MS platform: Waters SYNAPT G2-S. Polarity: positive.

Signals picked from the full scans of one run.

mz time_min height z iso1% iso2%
138.9510 0.14 4.6e2 - - -
818.3533 0.14 3.2e2 - - -
537.4879 0.16 7.6e2 - - -
640.5867 0.16 4.7e2 - - -
126.0658 0.16 3.9e2 - - -
479.2688 0.16 3.8e2 - - -
171.1242 0.17 4.1e2 - - -
99.0916 0.17 3.7e2 - - -
277.1790 0.21 6.2e2 - - -
239.9559 0.21 4.3e2 - - -
431.2371 0.23 5.3e2 - - -
258.1485 0.23 3.9e2 - - -
722.5556 0.24 4.5e2 - - -
785.2748 0.26 4.3e2 - - -
817.6634 0.26 4.0e2 - - -
252.9065 0.29 1.0e3 - - -
575.0989 0.29 6.1e2 - - -
215.0350 0.29 4.3e2 - - -
181.9856 0.31 3.8e3 - - -
140.9596 0.31 3.5e3 - - -
225.8652 0.31 1.7e3 - - -
168.9540 0.31 1.4e3 - - -
231.0652 0.31 6.3e2 - - -
104.0086 0.33 8.1e3 - - -
307.0954 0.33 7.3e3 1 25 -
399.1206 0.33 4.8e3 1 28 -
158.0961 0.33 4.7e3 - - -
229.1406 0.33 4.6e3 - - -
226.8724 0.33 3.3e3 - - -
137.9640 0.33 3.2e3 - - -
254.8675 0.33 2.5e3 - - -
180.8673 0.33 2.3e3 - - -
427.1159 0.33 2.2e3 - - -
192.9397 0.33 2.2e3 - - -
550.3411 0.33 2.1e3 - - -
489.2883 0.33 2.1e3 - - -
145.0353 0.33 2.0e3 - - -
215.0694 0.33 1.9e3 - - -
511.2713 0.33 1.7e3 - - -
194.9351 0.33 1.7e3 - - -
229.8921 0.33 1.6e3 - - -
93.9744 0.33 1.6e3 - - -
533.3132 0.33 1.5e3 - - -
441.8001 0.33 1.5e3 - - -
398.8418 0.33 1.5e3 - - -
272.8783 0.33 1.5e3 - - -
594.3661 0.33 1.4e3 - - -
506.3148 0.33 1.2e3 - - -
138.9717 0.33 1.1e3 - - -
132.0034 0.33 9.7e2 - - -
426.8353 0.33 8.9e2 - - -
316.9285 0.36 1.7e4 1 15 58
230.8892 0.36 1.1e4 - - -
246.8615 0.36 1.0e4 - - -
106.0043 0.36 4.4e3 - - -
186.8997 0.36 3.3e3 - - -
245.8644 0.36 2.6e3 - - -
172.8617 0.36 2.6e3 - - -
383.1263 0.36 2.5e3 - - -
156.8893 0.36 2.5e3 - - -
147.0306 0.36 2.3e3 - - -
208.9116 0.36 2.2e3 - - -
202.8717 0.36 2.2e3 - - -
262.8610 0.36 2.0e3 - - -
278.8333 0.36 1.9e3 - - -
248.8618 0.36 1.7e3 - - -
218.8671 0.36 1.6e3 - - -
302.8186 0.36 1.5e3 - - -
213.8643 0.36 1.4e3 - - -
96.9375 0.36 1.4e3 - - -
267.8989 0.36 1.3e3 - - -
202.8944 0.36 1.2e3 - - -
154.9904 0.36 1.2e3 - - -
320.9215 0.36 1.2e3 - - -
197.8920 0.36 1.1e3 - - -
638.3932 0.36 1.1e3 - - -
221.8940 0.36 1.1e3 - - -
125.9640 0.36 1.1e3 - - -
193.9296 0.36 8.0e2 - - -
183.1229 0.36 7.7e2 - - -
277.1537 0.38 8.1e4 1 17 3
219.1124 0.38 7.5e4 1 15 -
113.9636 0.38 2.6e4 1 5 6
167.9932 0.38 1.8e4 1 13 10
415.2101 0.38 1.5e4 1 30 -
288.2886 0.38 1.2e4 1 21 -
415.0692 0.38 1.1e4 1 28 12
570.9277 0.38 9.9e3 1 34 73
106.0287 0.38 8.8e3 - - -
72.9372 0.38 8.7e3 - - -
181.1009 0.38 8.0e3 - - -
97.9688 0.38 7.4e3 - - -
124.0391 0.38 7.2e3 - - -
244.2629 0.38 7.1e3 1 21 -
119.0855 0.38 6.9e3 - - -
98.9613 0.38 6.5e3 - - -
316.3198 0.38 6.2e3 1 25 -
315.1098 0.38 5.5e3 - - -
262.9386 0.38 4.3e3 - - -
139.9877 0.38 3.4e3 - - -
191.9406 0.38 3.3e3 - - -
352.1924 0.38 3.2e3 - - -
272.2943 0.38 3.2e3 - - -
473.2630 0.38 3.0e3 - - -
179.0633 0.38 2.8e3 - - -
599.4262 0.38 2.8e3 - - -
100.9569 0.38 2.6e3 - - -
88.0216 0.38 2.5e3 - - -
395.2051 0.38 2.5e3 - - -
141.9584 0.38 2.4e3 - - -
323.2244 0.38 2.3e3 - - -
300.9913 0.38 2.3e3 - - -
335.1652 0.38 2.2e3 - - -
240.8858 0.38 2.2e3 - - -
721.5052 0.38 2.1e3 - - -
221.9123 0.38 2.1e3 - - -
165.0698 0.38 2.1e3 - - -
91.0541 0.38 2.1e3 - - -
460.2677 0.38 2.0e3 - - -
234.0035 0.38 2.0e3 - - -
574.9219 0.38 2.0e3 - - -
137.9874 0.38 2.0e3 - - -
166.0771 0.38 2.0e3 - - -
282.2784 0.38 1.9e3 - - -
377.1131 0.38 1.9e3 - - -
115.0754 0.38 1.9e3 - - -
722.5060 0.38 1.9e3 - - -
117.1023 0.38 1.9e3 - - -
298.3462 0.38 1.9e3 - - -
105.0447 0.38 1.8e3 - - -
332.9634 0.38 1.7e3 - - -
131.0852 0.38 1.6e3 - - -
141.9831 0.38 1.6e3 - - -
681.4915 0.38 1.5e3 - - -
271.0020 0.38 1.5e3 - - -
109.9693 0.38 1.4e3 - - -
353.2659 0.38 1.4e3 - - -
121.0283 0.38 1.4e3 - - -
403.0124 0.38 1.3e3 - - -
325.0135 0.38 1.3e3 - - -
142.0971 0.38 1.2e3 - - -
659.4777 0.38 1.2e3 - - -
483.3655 0.38 1.1e3 - - -
95.9533 0.38 1.1e3 - - -
368.4240 0.38 1.0e3 - - -
637.4664 0.38 1.0e3 - - -
304.2837 0.38 8.5e2 - - -
218.1535 0.38 8.3e2 - - -
476.3023 0.38 7.9e2 - - -
299.1356 0.40 3.7e4 1 18 6
453.1656 0.40 2.3e4 1 25 13
399.0954 0.40 1.9e4 1 28 -
437.1919 0.40 1.6e4 1 28 10
312.3249 0.40 1.0e4 1 22 -
308.2936 0.40 8.2e3 1 23 -
284.2938 0.40 8.2e3 1 20 -
122.9639 0.40 4.8e3 - - -
313.2729 0.40 4.6e3 1 28 -
310.3093 0.40 4.3e3 1 22 -
311.1661 0.40 3.2e3 - - -
271.2623 0.40 2.9e3 - - -
309.2413 0.40 2.9e3 - - -
380.2232 0.40 2.8e3 - - -
155.1064 0.40 2.7e3 - - -
379.7023 0.40 2.7e3 - - -
516.2419 0.40 2.6e3 - - -
339.1973 0.40 2.5e3 - - -
295.1936 0.40 2.5e3 - - -
159.1166 0.40 2.3e3 - - -
473.3156 0.40 2.3e3 - - -
337.2730 0.40 2.1e3 - - -
197.0205 0.40 2.0e3 - - -
265.2519 0.40 2.0e3 - - -
297.9217 0.40 1.9e3 - - -
111.9683 0.40 1.8e3 - - -
459.2901 0.40 1.8e3 - - -
95.0855 0.40 1.8e3 - - -
279.2309 0.40 1.7e3 - - -
205.9402 0.40 1.7e3 - - -
329.1219 0.40 1.6e3 - - -
240.2312 0.40 1.6e3 - - -
78.0338 0.40 1.6e3 - - -
381.2965 0.40 1.6e3 - - -
131.9297 0.40 1.6e3 - - -
279.0614 0.40 1.5e3 - - -
440.2091 0.40 1.5e3 - - -
423.1980 0.40 1.5e3 - - -
457.2752 0.40 1.5e3 - - -
400.2324 0.40 1.4e3 - - -
105.0698 0.40 1.4e3 - - -
124.9646 0.40 1.4e3 - - -
460.1921 0.40 1.4e3 - - -
256.2631 0.40 1.4e3 - - -
337.1810 0.40 1.4e3 - - -
123.0552 0.40 1.4e3 - - -
299.9184 0.40 1.3e3 - - -
377.2646 0.40 1.2e3 - - -
185.1391 0.40 1.2e3 - - -
417.2539 0.40 1.2e3 - - -
483.3435 0.40 1.2e3 - - -
